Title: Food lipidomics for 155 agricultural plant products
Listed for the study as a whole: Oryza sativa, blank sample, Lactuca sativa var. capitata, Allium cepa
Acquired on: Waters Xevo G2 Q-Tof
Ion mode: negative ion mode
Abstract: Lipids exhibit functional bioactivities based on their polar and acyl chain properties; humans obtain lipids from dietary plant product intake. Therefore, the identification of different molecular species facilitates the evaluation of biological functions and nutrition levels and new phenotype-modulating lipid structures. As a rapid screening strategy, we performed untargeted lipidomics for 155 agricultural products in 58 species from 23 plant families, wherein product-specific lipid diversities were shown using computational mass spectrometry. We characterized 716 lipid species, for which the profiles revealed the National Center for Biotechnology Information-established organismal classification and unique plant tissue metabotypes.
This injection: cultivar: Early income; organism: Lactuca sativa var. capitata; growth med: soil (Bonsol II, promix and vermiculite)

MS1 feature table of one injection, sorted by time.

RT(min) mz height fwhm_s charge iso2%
11.86 139.009 1.7e2 3 - -
11.86 791.423 2.2e2 3 - -
11.86 780.450 2.1e2 2 - -
11.86 729.430 1.7e2 1 - -
11.86 130.041 1.6e2 1 - -
11.86 187.941 1.8e2 2 - -
11.87 937.545 1.6e2 1 - -
11.88 320.719 3.2e2 2 - -
11.88 148.053 2.0e2 4 - -
11.88 146.967 2.9e2 3 - -
11.89 697.486 3.9e2 2 - -
11.89 813.385 2.0e2 2 - -
11.90 142.883 3.1e2 3 - -
11.90 792.425 1.7e2 2 - -
11.91 761.434 1.7e2 4 - -
11.91 320.710 3.2e2 1 - -
11.91 791.406 4.7e2 1 - -
11.91 729.418 3.2e2 2 - -
11.91 670.449 2.7e2 2 - -
11.92 756.427 2.6e2 3 - -
11.92 195.811 1.6e2 8 - -
11.92 694.450 4.0e2 2 - -
11.93 219.848 2.3e2 1 - -
11.93 197.810 1.8e2 1 - -
11.93 698.486 1.8e2 2 - -
11.94 754.428 1.8e2 2 - -
11.95 734.451 2.1e2 1 - -
11.95 144.881 3.9e2 5 - -
11.95 758.449 2.3e2 2 - -
11.96 696.461 5.3e2 5 - -
11.96 937.537 2.7e2 3 - -
11.96 753.428 2.3e2 2 - -
11.96 699.489 2.2e2 2 - -
11.96 127.049 4.0e2 2 - -
11.97 937.522 2.0e2 2 - -
11.97 697.478 3.9e2 5 - -
11.98 670.446 2.1e2 3 - -
11.98 731.426 1.6e2 2 - -
11.98 124.051 2.7e2 2 - -
11.98 694.441 2.4e2 2 - -
